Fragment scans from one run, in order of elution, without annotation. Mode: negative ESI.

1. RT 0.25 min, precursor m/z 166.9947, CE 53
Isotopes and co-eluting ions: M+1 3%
#1 picco 68.996: 999
#2 picco 91.991: 207
#3 picco 78.007: 188
#4 picco 54.911: 185
#5 picco 72.954: 173

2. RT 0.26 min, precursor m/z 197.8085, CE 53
#1 picco 162.840: 999
#2 picco 197.809: 320
#3 picco 61.988: 239
#4 picco 91.992: 191

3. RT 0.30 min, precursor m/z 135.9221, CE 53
#1 picco 61.988: 999
#2 picco 91.993: 162
#3 picco 65.998: 105
#4 picco 134.159: 85
#5 picco 50.043: 74
#6 picco 69.892: 68
#7 picco 50.911: 66

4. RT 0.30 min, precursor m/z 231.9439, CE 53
#1 picco 61.988: 999
#2 picco 99.927: 106
#3 picco 187.866: 69
#4 picco 91.990: 67
#5 picco 215.101: 60
#6 picco 89.017: 59

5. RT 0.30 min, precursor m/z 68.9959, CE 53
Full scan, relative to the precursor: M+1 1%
#1 picco 67.301: 999
#2 picco 63.460: 943
#3 picco 54.052: 872

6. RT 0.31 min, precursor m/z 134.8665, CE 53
#1 picco 134.867: 999
#2 picco 99.927: 592
#3 picco 92.026: 259
#4 picco 65.015: 118

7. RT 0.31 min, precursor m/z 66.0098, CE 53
#1 picco 66.010: 999
#2 picco 50.221: 16
#3 picco 55.626: 15
#4 picco 55.288: 15

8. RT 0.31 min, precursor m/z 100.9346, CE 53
#1 picco 100.935: 999
#2 picco 83.917: 679
#3 picco 79.949: 594

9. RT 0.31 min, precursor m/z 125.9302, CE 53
#1 picco 125.930: 999
#2 picco 65.999: 567
#3 picco 95.088: 545
#4 picco 62.077: 484
#5 picco 117.931: 460

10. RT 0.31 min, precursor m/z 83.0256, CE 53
#1 picco 83.025: 999
#2 picco 64.144: 122
#3 picco 51.657: 103

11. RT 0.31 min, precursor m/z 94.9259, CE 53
#1 picco 91.990: 999
#2 picco 94.926: 949
#3 picco 92.709: 619
#4 picco 76.999: 539
#5 picco 54.825: 504

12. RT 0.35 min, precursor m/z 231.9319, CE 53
#1 picco 61.988: 999
#2 picco 99.927: 131
#3 picco 91.989: 120
#4 picco 91.995: 96
#5 picco 198.165: 69

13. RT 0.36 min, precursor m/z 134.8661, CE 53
#1 picco 134.867: 999
#2 picco 99.927: 685
#3 picco 92.026: 319
#4 picco 65.015: 283
#5 picco 91.991: 138

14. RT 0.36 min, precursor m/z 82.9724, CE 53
#1 picco 77.911: 999
#2 picco 51.495: 773

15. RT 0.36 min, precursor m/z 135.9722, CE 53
#1 picco 61.988: 999
#2 picco 135.973: 257
#3 picco 91.992: 185

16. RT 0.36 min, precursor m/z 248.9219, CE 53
#1 picco 99.927: 999
#2 picco 91.989: 738
#3 picco 91.995: 476
#4 picco 61.988: 413
#5 picco 75.931: 397
#6 picco 94.049: 385
#7 picco 196.869: 382
#8 picco 142.160: 370
#9 picco 192.936: 368
#10 picco 177.822: 361

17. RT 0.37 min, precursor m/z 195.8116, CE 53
#1 picco 160.844: 999
#2 picco 91.993: 352
#3 picco 50.913: 188
#4 picco 61.988: 183

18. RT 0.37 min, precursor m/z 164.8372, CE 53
#1 picco 61.988: 999
#2 picco 164.838: 476
#3 picco 53.191: 418
#4 picco 144.808: 396
#5 picco 123.488: 389
#6 picco 66.618: 362
#7 picco 84.614: 350
#8 picco 56.032: 304
#9 picco 60.149: 299

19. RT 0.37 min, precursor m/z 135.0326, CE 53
#1 picco 99.927: 999
#2 picco 92.026: 624
#3 picco 135.033: 468
#4 picco 65.015: 311
#5 picco 100.978: 175

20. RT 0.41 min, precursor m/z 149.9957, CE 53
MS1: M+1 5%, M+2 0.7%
#1 picco 62.815: 999
#2 picco 71.913: 970
#3 picco 77.439: 959
#4 picco 79.818: 928
#5 picco 54.681: 871
#6 picco 61.431: 815

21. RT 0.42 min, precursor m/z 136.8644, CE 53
#1 picco 136.864: 999
#2 picco 91.992: 708
#3 picco 65.999: 530
#4 picco 99.927: 354
#5 picco 129.057: 327
#6 picco 124.043: 303

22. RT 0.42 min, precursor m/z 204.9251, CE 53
#1 picco 61.988: 999
#2 picco 103.993: 85
#3 picco 67.021: 82
#4 picco 84.910: 82

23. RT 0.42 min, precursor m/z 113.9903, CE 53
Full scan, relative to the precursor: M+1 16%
#1 picco 91.992: 999
#2 picco 68.996: 792
#3 picco 69.999: 626
#4 picco 56.026: 336

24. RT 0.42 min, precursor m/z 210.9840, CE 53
#1 picco 101.983: 999
#2 picco 129.351: 999
#3 picco 177.977: 981
#4 picco 115.784: 882
#5 picco 52.647: 795

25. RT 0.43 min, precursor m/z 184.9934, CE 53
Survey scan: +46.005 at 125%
#1 picco 68.996: 999
#2 picco 91.993: 440
#3 picco 99.092: 198
#4 picco 62.999: 178

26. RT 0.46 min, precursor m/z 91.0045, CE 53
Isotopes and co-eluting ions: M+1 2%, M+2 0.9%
#1 picco 65.420: 999
#2 picco 75.066: 902

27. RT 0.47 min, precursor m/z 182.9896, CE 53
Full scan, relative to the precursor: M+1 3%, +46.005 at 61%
#1 picco 68.996: 999
#2 picco 112.987: 268

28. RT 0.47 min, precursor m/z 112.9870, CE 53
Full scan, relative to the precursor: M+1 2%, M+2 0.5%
#1 picco 68.996: 999
#2 picco 112.987: 41

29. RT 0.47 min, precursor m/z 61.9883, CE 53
#1 picco 61.988: 999

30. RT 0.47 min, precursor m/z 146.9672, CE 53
#1 picco 61.988: 999

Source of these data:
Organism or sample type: Mus musculus
Instrument: Thermo Q Exactive Orbitrap
Preparation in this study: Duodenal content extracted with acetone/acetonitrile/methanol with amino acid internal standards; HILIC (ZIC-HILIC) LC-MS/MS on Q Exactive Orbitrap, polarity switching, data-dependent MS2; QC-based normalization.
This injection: material: duodenum intestinal content; chromatography: HILIC; Merck SeQuant ZIC-HILIC (150 x 2.1 mm, 5 µm)
Dataset: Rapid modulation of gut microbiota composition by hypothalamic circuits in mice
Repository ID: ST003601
